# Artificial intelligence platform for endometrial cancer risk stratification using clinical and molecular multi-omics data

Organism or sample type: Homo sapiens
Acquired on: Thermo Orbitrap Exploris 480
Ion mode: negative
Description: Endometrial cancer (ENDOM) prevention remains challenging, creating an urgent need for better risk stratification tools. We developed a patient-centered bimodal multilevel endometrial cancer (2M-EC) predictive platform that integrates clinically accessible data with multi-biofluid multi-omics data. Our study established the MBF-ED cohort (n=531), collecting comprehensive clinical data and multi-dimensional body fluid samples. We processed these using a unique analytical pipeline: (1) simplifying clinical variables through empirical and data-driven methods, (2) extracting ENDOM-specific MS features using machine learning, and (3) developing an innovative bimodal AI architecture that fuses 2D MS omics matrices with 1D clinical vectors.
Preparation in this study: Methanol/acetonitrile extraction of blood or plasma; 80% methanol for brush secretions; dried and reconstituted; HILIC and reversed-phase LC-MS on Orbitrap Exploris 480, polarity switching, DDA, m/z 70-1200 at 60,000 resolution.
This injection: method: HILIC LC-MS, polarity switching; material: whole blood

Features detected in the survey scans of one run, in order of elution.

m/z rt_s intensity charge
80.917 439 5.6e5 -
87.009 439 5.6e5 -
211.109 439 5.5e5 -
307.115 439 5.5e5 -
93.046 439 5.2e5 -
110.072 439 4.2e5 -
597.022 440 7.5e6 1
521.036 440 6.2e6 -
315.041 440 5.1e6 -
175.073 440 3.8e6 -
255.233 440 3.6e6 -
279.233 440 3.6e6 -
679.025 440 3.4e6 -
157.062 440 2.4e6 -
166.984 440 1.5e6 -
281.249 440 1.4e6 -
761.028 440 1.0e6 -
731.031 440 5.5e6 -
354.021 440 4.9e6 -
709.049 441 5.8e6 -
671.102 441 5.1e6 -
343.029 441 3.6e6 -
448.990 441 2.6e6 -
133.014 441 1.3e6 -
145.098 442 2.9e6 -
353.018 442 3.5e6 -
1017.104 443 6.0e6 -
143.083 443 4.3e6 -
166.008 443 3.2e6 -
73.899 443 1.8e6 -
189.088 443 7.6e6 -
913.211 443 4.2e6 -
145.038 443 4.0e6 -
71.457 443 3.4e6 -
88.040 443 2.9e6 -
1055.051 443 2.3e6 -
73.022 443 1.9e6 -
697.016 444 7.6e6 -
171.078 444 6.7e6 -
72.770 444 4.5e6 -
685.043 444 3.8e6 -
625.113 444 3.0e6 -
267.029 444 2.7e6 -
257.045 444 2.7e6 -
979.157 445 5.0e6 -
301.036 445 4.6e6 -
214.004 445 3.5e6 -
663.061 445 3.2e6 -
719.000 445 2.7e6 -
132.030 445 2.5e6 -
647.097 445 2.3e6 -
494.050 445 6.8e6 -
88.041 445 5.5e6 -
285.041 445 5.0e6 -
216.071 445 3.9e6 -
114.056 445 3.0e6 -
75.673 445 2.2e6 -
173.009 447 5.2e6 -
355.005 447 3.5e6 -
354.021 447 3.1e6 -
527.022 447 3.0e6 -
347.040 447 2.7e6 -
448.990 447 3.3e6 -
342.000 447 2.9e6 -
157.062 447 2.0e6 -
175.073 447 1.9e6 -
87.009 447 1.6e6 -
530.992 447 1.5e6 -
315.042 448 6.0e6 1
597.022 448 4.9e6 1
521.036 448 3.3e6 1
373.003 448 2.7e6 -
679.025 448 1.7e6 -
335.036 448 1.5e6 -
156.991 448 1.4e6 -
455.007 448 1.3e6 -
116.973 448 8.2e5 -
417.038 448 7.3e5 -
537.009 448 7.0e5 -
582.023 448 6.7e5 -
337.052 448 6.7e5 -
555.011 448 5.3e5 -
359.034 448 4.9e5 -
314.055 448 4.4e5 -
255.060 449 1.6e6 -
603.039 449 1.5e6 1
127.001 449 1.3e6 -
737.048 449 8.9e5 -
761.027 449 6.7e5 -
369.022 449 6.6e5 -
351.042 449 6.1e5 -
694.999 449 4.8e5 -
473.008 449 4.5e5 -
223.020 449 4.6e6 1
73.030 449 8.0e5 -
307.078 449 6.6e5 -
116.072 449 6.5e5 -
171.028 449 4.5e5 -
213.002 450 1.6e6 -
387.026 451 6.6e6 1
154.062 451 3.9e6 1
197.054 451 2.8e6 -
469.030 451 2.8e6 1
295.005 451 2.7e6 1
116.929 451 1.8e6 -
398.990 451 1.2e6 1
316.987 451 1.1e6 -
260.999 451 8.7e5 -
492.991 451 8.1e5 -
656.997 451 7.0e5 -
377.008 451 5.6e5 -
819.874 451 5.5e5 -
99.006 451 3.2e6 -
181.010 451 1.5e6 -
246.981 451 1.3e6 -
410.988 451 1.3e6 -
574.994 451 8.8e5 1
427.020 451 7.4e5 -
279.058 451 6.7e5 -
135.030 451 6.1e5 -
480.993 451 5.4e5 -
78.959 452 4.7e6 -
195.051 452 2.3e6 -
551.033 452 1.2e6 1
145.062 452 8.8e5 -
165.041 452 5.1e5 -
739.000 452 4.3e5 -
633.036 453 5.2e5 -
328.985 453 1.1e6 -
509.022 453 6.0e5 -
103.040 454 1.3e6 -
74.025 454 8.3e5 -
263.013 454 4.4e5 -
345.016 455 9.6e5 -
78.919 455 6.0e5 -
112.052 455 4.8e5 -
426.022 455 4.2e5 -
282.958 456 5.1e6 -
364.961 456 2.4e6 1
116.929 456 2.0e6 -
117.067 456 1.0e6 -
468.946 456 5.5e5 -
182.032 457 1.1e6 -
298.932 457 6.2e5 -
260.976 457 9.2e5 -
178.973 458 3.4e6 1
446.964 459 1.3e6 -
528.967 459 7.3e5 1
632.952 459 5.1e5 -
550.949 461 5.9e5 -
103.040 462 1.3e6 -
88.040 462 9.1e5 -
74.025 462 7.8e5 -
80.917 462 6.6e5 -
116.072 463 7.0e5 -
141.010 463 5.1e5 -
200.955 467 1.3e6 -
103.040 467 1.1e6 -
215.033 467 6.0e5 -
216.929 468 5.0e5 -
342.896 469 5.8e5 -
260.892 470 6.3e5 -
116.929 471 2.2e6 -
117.067 473 9.9e5 -
424.899 473 5.5e5 -
141.011 473 4.2e5 -
506.902 473 4.4e5 -
164.012 474 2.0e6 -
215.033 474 1.9e6 -
116.973 474 9.4e5 -
366.986 474 8.0e5 -
373.003 474 7.1e5 -
128.035 474 6.3e5 -
217.030 474 6.3e5 -
307.151 474 5.0e5 1
73.030 475 6.5e5 -
116.929 475 2.1e6 -
75.009 475 8.0e5 -
74.025 476 7.2e5 -
140.012 477 4.8e5 -
134.047 479 5.2e5 -
75.009 480 8.0e5 -
78.919 480 6.6e5 -
73.030 480 6.2e5 -
101.024 480 4.3e5 -
80.917 481 7.1e5 -
103.040 483 1.1e6 -
101.024 483 4.4e5 -
78.959 485 6.2e6 -
215.033 485 1.9e6 -
433.015 485 1.2e6 1
164.012 485 1.1e6 -
126.905 485 7.7e5 -
217.030 485 6.4e5 -
73.030 485 5.8e5 -
366.986 485 5.5e5 -
314.069 485 5.5e5 -
373.003 485 4.9e5 -
116.929 488 2.3e6 -
146.966 490 6.5e5 -
